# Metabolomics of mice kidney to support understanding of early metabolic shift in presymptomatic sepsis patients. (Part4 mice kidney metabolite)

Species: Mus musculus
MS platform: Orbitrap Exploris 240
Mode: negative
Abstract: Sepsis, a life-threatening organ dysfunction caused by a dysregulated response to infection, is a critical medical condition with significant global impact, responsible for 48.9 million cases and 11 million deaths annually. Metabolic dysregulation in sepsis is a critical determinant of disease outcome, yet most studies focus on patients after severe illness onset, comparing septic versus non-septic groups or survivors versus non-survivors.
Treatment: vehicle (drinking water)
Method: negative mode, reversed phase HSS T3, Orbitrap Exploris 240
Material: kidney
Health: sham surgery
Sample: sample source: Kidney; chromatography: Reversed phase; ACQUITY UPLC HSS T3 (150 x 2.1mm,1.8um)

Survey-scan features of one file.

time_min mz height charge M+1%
8.12 492.195 8.2e4 - -
8.12 382.012 7.8e4 - -
8.12 394.085 4.7e4 - -
8.12 410.812 4.7e4 - -
8.13 411.305 1.9e5 - -
8.13 457.312 1.0e5 - -
8.13 148.919 6.6e4 - -
8.13 462.805 5.7e4 - -
8.13 502.224 5.6e4 - -
8.13 589.761 5.5e4 - -
8.13 482.166 5.0e4 - -
8.13 404.114 4.4e4 - -
8.13 171.932 4.1e4 - -
8.13 507.876 4.1e4 - -
8.15 276.874 4.5e4 - -
8.16 91.912 1.5e5 - -
8.16 426.829 4.8e4 - -
8.16 678.796 4.0e4 - -
8.17 375.843 6.1e4 - -
8.17 190.934 5.1e4 - -
8.17 75.009 4.1e4 - -
8.17 390.873 4.0e4 - -
8.18 443.831 1.2e5 - -
8.18 209.919 3.9e4 - -
8.19 540.821 1.5e5 - -
8.19 548.798 5.1e4 - -
8.20 182.897 9.9e4 - -
8.21 106.944 5.7e4 - -
8.21 174.908 5.1e4 - -
8.21 212.921 4.4e4 - -
8.21 271.893 3.9e4 - -
8.22 245.887 7.0e4 - -
8.22 686.752 5.3e4 - -
8.22 295.137 4.2e4 - -
8.22 216.870 4.0e4 - -
8.23 194.082 3.1e5 - -
8.23 230.843 1.3e5 - -
8.23 335.862 1.0e5 - -
8.23 219.951 8.4e4 - -
8.23 446.161 5.8e4 - -
8.23 484.834 5.7e4 - -
8.23 242.082 5.4e4 - -
8.23 205.014 4.5e4 - -
8.23 199.900 4.1e4 - -
8.24 114.918 1.1e5 - -
8.24 180.906 9.3e4 - -
8.24 478.777 5.6e4 - -
8.24 163.978 5.0e4 - -
8.24 622.761 4.3e4 - -
8.25 269.877 6.6e4 - -
8.25 175.962 4.5e4 - -
8.25 135.895 4.2e4 - -
8.27 142.929 7.6e4 - -
8.27 374.132 4.7e4 - -
8.27 115.903 4.5e4 - -
8.28 470.978 2.1e5 - -
8.28 525.988 8.3e4 - -
8.28 526.850 4.6e4 - -
8.29 163.929 7.8e4 - -
8.29 484.789 7.8e4 - -
8.29 328.828 7.0e4 - -
8.29 470.838 5.3e4 - -
8.29 458.862 5.3e4 - -
8.30 476.776 1.1e5 - -
8.30 473.836 5.6e4 - -
8.30 237.931 4.7e4 - -
8.30 471.837 4.6e4 - -
8.30 310.857 4.4e4 - -
8.30 87.925 3.8e4 - -
8.31 326.830 1.4e5 - -
8.31 159.916 7.1e4 - -
8.31 88.933 5.8e4 - -
8.31 171.886 4.8e4 - -
8.31 576.862 4.1e4 - -
8.32 258.916 2.9e5 - -
8.32 404.846 9.5e4 - -
8.32 198.932 5.8e4 - -
8.33 123.902 2.0e5 - -
8.33 219.863 1.7e5 - -
8.33 219.951 8.6e4 - -
8.33 440.887 7.4e4 - -
8.33 164.836 4.4e4 - -
8.34 472.834 3.2e5 - -
8.34 163.847 1.6e5 - -
8.34 271.929 6.8e4 - -
8.34 622.760 5.3e4 - -
8.34 121.923 4.0e4 - -
8.34 178.911 3.9e4 - -
8.35 248.904 2.7e5 - -
8.35 228.846 2.1e5 - -
8.35 524.849 9.4e4 - -
8.35 542.822 8.2e4 - -
8.35 465.787 5.8e4 - -
8.35 453.787 5.3e4 - -
8.35 497.849 4.8e4 - -
8.36 223.902 1.1e5 - -
8.36 792.690 9.6e4 1 30
8.36 488.828 9.1e4 - -
8.36 592.836 8.2e4 - -
8.36 191.860 7.7e4 - -
8.36 384.861 7.4e4 - -
8.36 209.923 6.7e4 - -
8.36 602.792 6.6e4 - -
8.36 136.902 6.2e4 - -
8.36 222.901 4.9e4 - -
8.36 292.883 4.2e4 - -
8.36 486.787 3.9e4 - -
8.38 133.907 1.7e5 - -
8.38 143.936 1.7e5 - -
8.38 214.867 1.7e5 - -
8.38 209.834 1.4e5 - -
8.38 388.874 1.1e5 - -
8.38 514.893 7.8e4 - -
8.38 338.874 6.8e4 - -
8.38 688.752 5.6e4 - -
8.38 544.819 4.9e4 - -
8.38 536.805 4.8e4 - -
8.39 396.891 1.0e5 - -
8.39 511.793 6.7e4 - -
8.39 644.850 4.0e4 - -
8.40 236.929 1.2e5 - -
8.40 123.878 9.1e4 - -
8.40 222.950 8.8e4 - -
8.40 601.762 6.0e4 - -
8.41 439.888 6.6e4 - -
8.41 186.113 4.2e4 - -
8.41 437.221 4.2e4 - -
8.41 89.941 3.9e4 - -
8.42 343.260 2.9e5 1 25
8.42 325.907 4.1e4 - -
8.42 99.962 3.9e4 - -
8.43 328.213 1.7e5 - -
8.43 286.051 1.5e5 - -
8.44 446.906 6.3e4 - -
8.44 275.906 5.1e4 - -
8.44 104.929 5.0e4 - -
8.44 593.795 4.6e4 - -
8.45 316.874 6.6e4 - -
8.45 195.874 5.0e4 - -
8.46 285.853 4.9e4 - -
8.46 141.936 3.9e4 - -
8.47 123.878 1.1e5 - -
8.47 521.774 9.2e4 - -
8.47 299.234 8.9e4 - -
8.47 176.909 7.0e4 - -
8.47 165.844 6.9e4 - -
8.47 525.808 6.7e4 - -
8.47 146.935 5.5e4 - -
8.49 162.839 1.1e5 - -
8.49 223.901 9.7e4 - -
8.50 350.125 1.1e5 - -
8.50 401.123 9.9e4 - -
8.50 185.845 8.0e4 - -
8.50 146.931 6.9e4 - -
8.50 162.934 4.7e4 - -
8.50 157.863 4.0e4 - -
8.51 333.135 2.0e5 - -
8.51 387.286 6.0e4 - -
8.51 131.935 5.5e4 - -
8.51 511.827 5.0e4 - -
8.51 197.902 4.8e4 - -
8.52 161.850 1.6e5 - -
8.52 159.897 1.4e5 - -
8.52 281.902 7.8e4 - -
8.52 358.841 7.4e4 - -
8.52 173.910 6.4e4 - -
8.52 120.908 5.7e4 - -
8.53 183.848 1.2e5 - -
8.53 213.873 9.3e4 - -
8.53 131.952 8.9e4 - -
8.53 237.873 6.9e4 - -
8.53 657.749 4.2e4 - -
8.53 294.880 3.9e4 - -
8.54 223.901 1.1e5 - -
8.54 349.836 8.4e4 - -
8.54 186.853 4.3e4 - -
8.55 365.140 1.6e5 - -
8.55 129.867 1.5e5 - -
8.55 226.900 7.8e4 - -
8.55 260.917 5.1e4 - -
8.55 382.130 5.1e4 - -
8.55 162.893 4.2e4 - -
8.55 124.891 3.9e4 - -
8.56 320.886 2.3e5 - -
8.56 420.841 1.5e5 - -
8.56 174.926 9.0e4 - -
8.56 476.831 5.8e4 - -
8.56 324.881 4.4e4 - -
8.57 158.908 2.1e5 - -
8.57 283.856 7.3e4 - -
8.57 511.071 6.6e4 - -
8.57 433.128 6.1e4 - -
8.57 556.764 5.7e4 - -
8.57 466.817 5.1e4 - -
8.57 508.875 5.0e4 - -
8.57 294.869 4.3e4 - -
8.57 647.046 3.9e4 - -
8.58 180.900 3.0e5 - -
8.58 242.944 2.0e5 - -
8.58 150.877 1.6e5 - -
8.58 193.877 1.1e5 - -
8.58 436.132 5.8e4 - -
8.58 171.879 5.5e4 - -
8.58 366.144 4.3e4 - -
8.58 260.902 4.3e4 - -
8.58 573.788 4.1e4 - -
8.60 228.908 7.1e4 - -
8.60 297.864 5.0e4 - -
8.60 330.899 4.3e4 - -
8.61 186.904 2.8e5 - -
8.61 212.911 2.2e5 - -
8.61 183.856 2.1e5 - -
8.61 163.897 2.1e5 - -
8.61 121.905 1.4e5 - -
8.61 312.836 1.2e5 1 29
8.61 225.798 1.1e5 - -
8.61 235.827 9.2e4 - -
8.61 136.892 8.9e4 - -
8.61 656.715 8.7e4 - -
8.61 184.856 8.5e4 - -
8.61 259.872 8.5e4 - -
8.61 199.851 8.4e4 - -
8.61 165.894 6.9e4 - -
8.61 215.934 6.7e4 - -
8.61 222.841 6.4e4 - -
8.61 284.878 6.2e4 - -
8.61 346.863 5.3e4 - -
8.61 132.923 5.0e4 - -
8.61 425.170 4.6e4 - -
8.61 197.808 4.6e4 - -
8.61 114.949 4.3e4 - -
8.61 116.921 4.1e4 - -
8.61 198.864 3.9e4 - -
8.62 242.887 9.3e4 - -
8.62 443.083 4.2e4 - -
8.62 182.902 4.1e4 - -
8.63 279.905 2.3e5 - -
8.63 307.856 1.8e5 - -
8.63 238.937 1.5e5 - -
8.63 253.919 1.4e5 - -
8.63 533.774 7.3e4 - -
8.63 233.155 6.5e4 - -
8.63 165.933 6.2e4 - -
8.63 556.816 5.2e4 - -
8.63 515.823 5.0e4 - -
8.63 170.910 4.5e4 - -
8.63 604.793 4.2e4 - -
8.63 223.951 3.9e4 - -
8.64 289.934 2.4e5 - -
8.64 247.902 9.5e4 - -
8.64 586.818 4.4e4 - -
8.65 169.925 2.3e5 - -
8.65 252.916 1.8e5 - -
8.65 303.913 1.3e5 - -
8.65 256.867 4.8e4 - -
8.66 192.993 2.7e5 - -
8.66 207.968 6.3e4 - -
8.66 406.862 5.1e4 - -
8.66 670.779 4.8e4 - -
8.66 157.863 4.4e4 - -
8.66 159.869 4.0e4 - -
8.67 115.921 2.5e5 - -
8.67 240.872 1.4e5 - -
8.67 223.901 1.1e5 - -
8.67 122.894 9.9e4 - -
8.67 219.951 9.6e4 - -
8.67 271.874 4.7e4 - -
8.68 243.890 1.6e5 - -
8.68 193.857 7.5e4 - -
8.68 302.912 5.9e4 - -
8.68 219.845 4.5e4 - -
8.68 143.932 4.3e4 - -
8.69 313.239 2.2e5 - -
8.69 458.161 1.1e5 - -
8.69 494.790 7.6e4 - -
8.69 448.132 7.4e4 - -
8.69 93.909 4.8e4 - -
8.69 398.887 4.6e4 - -
8.70 378.918 1.3e5 - -
8.70 534.805 9.5e4 - -
8.70 724.702 5.9e4 - -
8.72 310.931 1.0e5 - -
8.72 233.861 9.0e4 - -
8.72 219.951 8.4e4 - -
8.72 505.801 4.6e4 - -
8.72 295.882 4.6e4 - -
8.72 660.824 4.5e4 - -
8.72 141.913 4.1e4 - -
8.72 178.911 3.9e4 - -
8.73 371.901 9.6e4 - -
8.73 274.859 5.8e4 - -
8.73 523.774 5.5e4 - -
8.73 187.873 4.5e4 - -
8.73 309.857 4.3e4 - -
8.74 456.861 1.2e5 - -
8.74 293.885 1.1e5 - -
8.74 342.854 5.5e4 - -
8.75 203.886 2.6e5 - -
8.75 226.892 1.9e5 - -
8.75 216.864 1.2e5 - -
8.75 235.858 6.7e4 - -
8.75 205.883 5.8e4 - -
8.76 241.914 1.5e5 - -
8.76 83.931 1.2e5 - -
8.76 223.902 1.0e5 - -
8.77 388.155 1.2e5 - -
8.77 147.947 8.8e4 - -
8.77 229.862 6.9e4 - -
8.77 197.924 6.7e4 - -
8.77 171.932 4.8e4 - -
8.77 102.942 4.3e4 - -
8.78 569.206 1.8e5 - -
8.78 175.942 6.0e4 - -
8.78 305.870 4.1e4 - -
8.79 761.198 1.1e5 - -
8.79 616.272 8.5e4 - -
8.79 561.174 7.9e4 - -
8.79 705.168 6.9e4 - -
8.79 726.151 6.8e4 - -
8.79 84.991 5.6e4 - -
8.79 248.922 5.2e4 - -
8.80 609.251 2.2e5 1 30
8.80 553.211 2.2e5 - -
8.80 403.953 1.8e5 1 37
8.80 203.087 1.8e5 - -
8.80 725.148 1.8e5 3 89
8.80 188.942 1.7e5 - -
8.80 709.466 1.6e5 - -
8.80 134.865 1.6e5 - -
8.80 715.201 1.3e5 - -
8.80 131.944 1.2e5 - -
8.80 703.166 1.2e5 - -
8.80 509.236 1.1e5 - -
8.80 687.192 1.1e5 - -
8.80 136.863 1.1e5 - -
8.80 611.156 1.0e5 - -
8.80 555.239 9.9e4 - -
8.80 574.145 9.7e4 - -
8.80 647.205 9.4e4 - -
8.80 948.482 8.0e4 - -
8.80 727.149 7.6e4 - -
8.80 185.947 7.5e4 - -
8.80 555.195 5.6e4 - -
8.80 534.176 5.6e4 - -
8.80 297.925 5.2e4 - -
8.80 298.156 4.0e4 - -
8.81 579.218 3.2e5 1 32
8.81 494.228 3.2e5 1 44
8.81 456.304 3.1e5 - -
8.81 913.586 2.9e5 1 48
8.81 421.226 2.8e5 - -
8.81 530.204 2.3e5 1 47
8.81 132.868 2.3e5 - -
8.81 906.541 2.2e5 - -
8.81 737.496 2.2e5 - -
8.81 523.289 2.1e5 - -
8.81 598.239 2.1e5 - -
8.81 822.611 1.5e5 - -
8.81 945.522 1.4e5 - -
8.81 157.931 1.3e5 - -
8.81 501.201 1.3e5 - -
8.81 376.891 1.2e5 - -
8.81 572.147 1.2e5 - -
8.81 677.238 1.2e5 - -
8.81 229.937 1.1e5 - -
8.81 203.074 9.1e4 - -
8.81 944.515 9.0e4 - -
8.81 102.828 8.6e4 - -
8.81 146.966 7.8e4 - -
8.81 755.180 7.6e4 - -
8.81 629.220 7.3e4 - -
8.81 647.131 7.3e4 - -
8.81 569.306 7.3e4 - -
8.81 128.950 7.0e4 - -
8.81 326.188 6.9e4 - -
8.81 442.166 5.9e4 - -
8.81 111.020 5.2e4 - -
8.81 623.228 4.9e4 - -
8.81 186.114 4.8e4 - -
8.81 101.981 4.4e4 - -
8.83 657.161 3.1e5 1 48
8.83 565.239 2.5e5 1 51
8.83 469.264 1.9e5 1 27
8.83 455.187 1.7e5 - -
8.83 110.976 1.6e5 - -
8.83 561.231 1.6e5 - -
8.83 527.275 1.6e5 1 30
8.83 265.148 1.5e5 - -
8.83 620.223 1.5e5 1 46
8.83 255.929 1.5e5 - -
8.83 390.906 1.3e5 - -
8.83 113.989 1.2e5 - -
8.83 692.204 1.0e5 - -
8.83 217.952 9.2e4 - -
8.83 495.266 8.8e4 - -
8.83 293.179 8.6e4 - -
8.83 633.226 7.5e4 - -
8.83 353.200 7.2e4 - -
8.83 455.313 7.1e4 - -
8.83 669.160 7.0e4 - -
